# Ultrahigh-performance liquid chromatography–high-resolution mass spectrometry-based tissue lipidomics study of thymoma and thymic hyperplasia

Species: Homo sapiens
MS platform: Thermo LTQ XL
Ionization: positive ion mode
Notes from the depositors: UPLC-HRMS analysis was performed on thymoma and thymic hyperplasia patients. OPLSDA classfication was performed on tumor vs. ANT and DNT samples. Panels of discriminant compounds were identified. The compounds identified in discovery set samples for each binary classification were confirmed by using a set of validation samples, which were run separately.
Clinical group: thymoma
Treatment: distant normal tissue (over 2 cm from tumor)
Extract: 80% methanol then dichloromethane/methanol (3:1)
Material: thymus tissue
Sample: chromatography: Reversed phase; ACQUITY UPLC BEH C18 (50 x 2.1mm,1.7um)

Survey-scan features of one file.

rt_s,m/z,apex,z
1004,198.694,9.5e3,-
1004,911.785,8.7e3,-
1004,172.133,8.3e3,-
1005,877.722,9.5e4,1
1005,893.695,4.0e4,-
1005,872.866,2.4e4,-
1005,926.845,1.7e4,1
1005,956.860,1.6e4,-
1005,804.778,9.7e3,-
1006,904.740,3.8e4,-
1006,858.874,3.0e4,1
1006,100.313,1.9e4,-
1006,900.721,1.3e4,-
1006,198.688,1.2e4,-
1006,840.834,1.1e4,-
1006,939.819,7.8e3,-
1007,976.829,2.6e4,1
1008,437.344,7.9e3,-
1009,265.195,7.2e3,-
1010,811.756,2.6e4,-
1010,105.648,2.1e4,-
1010,105.759,8.0e3,-
1010,839.709,7.8e3,1
1011,978.845,6.7e4,1
1011,898.834,8.4e3,-
1012,102.757,6.4e4,-
1012,912.798,4.5e4,1
1012,102.869,3.9e4,-
1012,105.871,1.4e4,-
1012,865.723,1.0e4,1
1012,929.753,1.0e4,1
1012,913.876,7.4e3,1
1012,891.738,7.1e3,1
1013,116.143,5.0e4,-
1013,324.216,4.8e4,1
1013,436.341,3.8e4,-
1013,940.828,2.0e4,-
1013,813.694,7.1e3,-
1014,117.138,2.6e4,-
1014,196.795,1.2e4,-
1017,853.724,3.3e4,-
1017,849.854,9.3e3,-
1018,874.673,5.9e4,1
1018,874.692,5.9e4,1
1018,874.911,5.7e4,1
1018,874.630,3.4e4,3
1018,198.685,3.1e4,-
1018,874.599,2.8e4,3
1018,941.825,1.5e4,-
1018,874.509,1.4e4,2
1018,874.541,1.4e4,2
1018,901.051,1.4e4,-
1018,901.637,1.4e4,-
1018,869.699,1.4e4,-
1018,875.590,1.3e4,3
1019,905.751,5.6e4,-
1019,196.788,5.5e4,-
1019,283.741,4.4e4,-
1019,198.681,3.8e4,-
1019,225.203,3.7e4,2
1019,903.841,3.5e4,-
1019,875.890,3.2e4,1
1019,218.950,3.1e4,-
1019,273.493,3.0e4,-
1019,874.556,2.5e4,3
1019,429.359,2.4e4,-
1019,875.939,2.4e4,-
1019,875.630,2.1e4,-
1019,874.524,1.8e4,2
1019,212.195,1.8e4,-
1019,966.054,1.7e4,-
1019,901.062,1.7e4,-
1019,952.809,1.5e4,-
1019,221.915,1.5e4,-
1019,874.454,1.4e4,-
1019,315.449,1.4e4,-
1019,901.653,1.4e4,-
1019,882.349,1.3e4,-
1019,906.824,1.2e4,-
1019,944.825,1.1e4,-
1019,190.828,1.1e4,-
1019,196.869,1.1e4,-
1019,1142.259,1.1e4,-
1019,218.138,8.7e3,-
1019,222.043,7.6e3,-
1020,878.792,8.5e4,-
1020,875.846,8.1e4,-
1020,218.699,5.6e4,2
1020,895.712,3.9e4,-
1020,852.778,2.8e4,-
1020,875.000,2.5e4,-
1020,225.453,2.0e4,-
1020,618.273,2.0e4,-
1020,875.952,1.9e4,-
1020,875.567,1.7e4,3
1020,875.973,1.5e4,-
1020,839.741,1.3e4,-
1020,241.515,1.3e4,-
1020,198.691,1.2e4,-
1020,901.624,1.1e4,-
1020,212.446,1.1e4,-
1020,198.672,1.0e4,-
1021,900.868,4.3e4,-
1021,902.864,2.9e4,1
1021,900.692,2.9e4,-
1021,900.666,2.8e4,1
1021,848.712,2.5e4,-
1021,921.726,2.5e4,1
1021,900.901,2.3e4,-
1021,848.836,2.1e4,-
1021,848.695,2.0e4,1
1021,875.162,1.8e4,2
1021,198.677,1.8e4,-
1021,928.797,1.7e4,-
1021,958.879,1.7e4,1
1021,218.824,1.6e4,-
1021,874.989,1.5e4,-
1021,524.432,1.4e4,-
1021,601.446,1.4e4,-
1021,848.673,1.1e4,-
1022,875.706,4.5e4,-
1022,874.882,4.4e4,-
1022,906.756,4.0e4,1
1022,900.715,3.8e4,1
1022,198.683,3.1e4,-
1022,854.727,1.9e4,-
1022,957.864,1.5e4,-
1022,918.810,1.4e4,-
1022,900.983,1.3e4,-
1022,815.830,1.2e4,-
1022,883.771,1.1e4,-
1022,938.813,9.9e3,-
1022,198.693,9.2e3,-
1023,905.822,6.9e4,-
1023,103.316,5.6e4,-
1023,841.846,3.2e4,1
1023,856.774,2.6e4,-
1023,896.714,1.8e4,-
1023,830.758,1.7e4,-
1023,112.075,1.4e4,-
1024,102.981,3.7e4,-
1024,196.794,3.2e4,-
1024,100.537,1.2e4,-
1025,978.846,1.5e4,1
1025,795.724,7.8e3,-
1025,360.361,7.6e3,-
1025,954.845,9.5e4,1
1026,110.059,7.7e3,-
1027,914.814,8.7e4,1
1027,980.861,2.9e4,1
1027,870.754,8.8e3,1
1028,942.844,2.7e4,1
1028,867.739,9.4e3,-
1028,893.754,8.9e3,1
1029,436.341,3.9e4,-
1030,324.216,6.4e4,-
1030,117.138,2.8e4,-
1030,829.725,9.6e3,1
1034,958.875,3.0e4,1
1034,526.291,2.9e4,1
1035,956.861,7.6e4,-
1035,103.540,7.2e4,-
1035,103.205,5.9e4,-
1035,877.863,3.2e4,1
1035,103.316,2.4e4,-
1035,198.679,1.6e4,-
1035,877.049,1.4e4,-
1035,877.953,1.1e4,-
1035,876.555,9.7e3,2
1035,222.419,8.7e3,-
1035,904.011,8.5e3,-
1035,920.825,7.1e3,-
1036,904.799,4.2e4,-
1036,219.203,3.0e4,2
1036,225.707,2.3e4,2
1036,198.682,2.2e4,-
1036,877.901,1.7e4,-
1036,219.454,1.6e4,-
1036,877.924,1.3e4,-
1036,225.957,1.1e4,-
1036,931.893,1.1e4,-
1036,1152.926,1.0e4,1
1036,212.699,9.5e3,-
1036,877.101,9.5e3,2
1036,219.328,9.1e3,-
1036,877.112,7.4e3,-
1037,881.754,8.4e4,1
1037,903.849,7.3e4,1
1037,903.771,4.1e4,1
1037,879.837,3.7e4,-
1037,877.721,2.7e4,-
1037,273.493,2.6e4,-
1037,198.686,2.3e4,-
1037,877.674,1.6e4,-
1037,854.795,1.5e4,-
1037,903.730,1.5e4,-
1037,877.617,1.5e4,3
1037,877.932,1.4e4,-
1037,429.381,1.4e4,-
1037,528.306,1.4e4,-
1037,100.761,1.3e4,-
1037,877.641,1.2e4,-
1037,618.308,1.2e4,-
1037,930.798,1.1e4,-
1037,198.676,1.1e4,-
1037,871.713,9.1e3,-
1037,196.871,8.1e3,-
1037,126.054,8.0e3,-
1037,315.465,8.0e3,-
1037,196.711,7.7e3,-
1037,603.454,7.3e3,-
1037,953.819,7.3e3,-
1038,876.846,9.4e4,-
1038,907.767,5.5e4,1
1038,196.791,3.5e4,-
1038,897.728,3.1e4,1
1038,855.739,2.8e4,1
1038,876.640,1.7e4,3
1038,198.684,1.5e4,-
1038,966.103,1.2e4,-
1038,603.494,1.1e4,-
1038,1154.941,8.8e3,1
1038,947.846,8.6e3,-
1038,320.975,7.3e3,-
1038,198.694,7.1e3,-
1039,957.864,6.1e4,1
1039,858.789,5.8e4,1
1039,1128.926,3.8e4,1
1039,750.541,3.4e4,1
1039,832.774,3.2e4,1
1039,923.742,2.2e4,1
1039,520.338,1.9e4,-
1039,784.752,1.9e4,1
1039,884.804,1.4e4,1
1039,881.821,1.4e4,-
1039,198.689,1.3e4,-
1039,577.478,1.2e4,-
1039,267.982,9.6e3,-
1039,603.477,9.5e3,-
1039,302.305,8.0e3,-
1039,897.770,7.3e3,-
1040,724.526,7.2e4,1
1041,886.820,1.3e4,1
1041,452.276,7.7e3,-
1042,924.798,8.5e3,-
1042,982.877,8.2e3,1
1043,726.541,2.8e4,1
1043,860.806,2.3e4,1
1043,834.789,1.6e4,1
1043,888.835,8.1e3,1
1044,916.830,7.6e4,1
1044,944.861,2.9e4,1
1044,808.773,8.9e3,-
1045,862.821,9.4e3,-
1046,942.845,7.7e3,-
1047,857.754,1.5e4,1
1047,504.306,1.1e4,-
1049,100.650,5.2e4,-
1049,526.291,1.1e4,-
1050,530.322,2.1e4,1
1050,935.799,8.8e3,1
1051,103.429,4.5e4,-
1051,103.541,2.3e4,3
1051,984.891,7.7e3,1
1052,103.653,7.7e4,-
1052,103.764,4.3e4,-
1052,909.784,4.0e4,1
1052,1130.941,2.3e4,1
1052,522.353,1.5e4,1
1052,925.758,1.3e4,1
1052,496.337,7.4e3,-
1053,100.762,8.7e4,-
1053,883.770,2.8e4,1
1053,906.806,9.0e3,-
1053,1156.957,7.9e3,1
1054,860.804,1.6e4,1
1054,899.743,8.2e3,1
1055,196.789,1.4e4,-
1055,1104.925,1.2e4,1
1055,878.766,9.4e3,-
1056,752.557,6.3e4,1
1056,886.819,1.1e4,-
1057,786.766,1.3e4,1
1057,888.835,1.1e4,1
1058,702.541,7.4e4,1
1058,862.819,1.8e4,1
1058,196.793,1.0e4,-
1059,728.557,7.8e4,1
1059,918.845,3.2e4,1
1060,946.877,1.5e4,1
1060,836.803,1.4e4,1
1060,890.851,8.2e3,1
1061,892.830,6.0e4,1
1061,920.860,2.4e4,1
1061,864.835,7.7e3,1
1062,100.986,7.1e3,-
1065,196.794,8.6e3,-
1066,986.907,1.0e4,1
1067,960.893,5.2e4,1
1068,100.762,3.4e4,-
1068,100.874,1.7e4,-
1068,103.877,1.4e4,-
1069,911.799,9.9e3,1
1071,116.143,7.1e4,-
1071,480.307,3.6e4,-
1071,885.784,7.8e3,-
1072,730.572,1.7e4,1
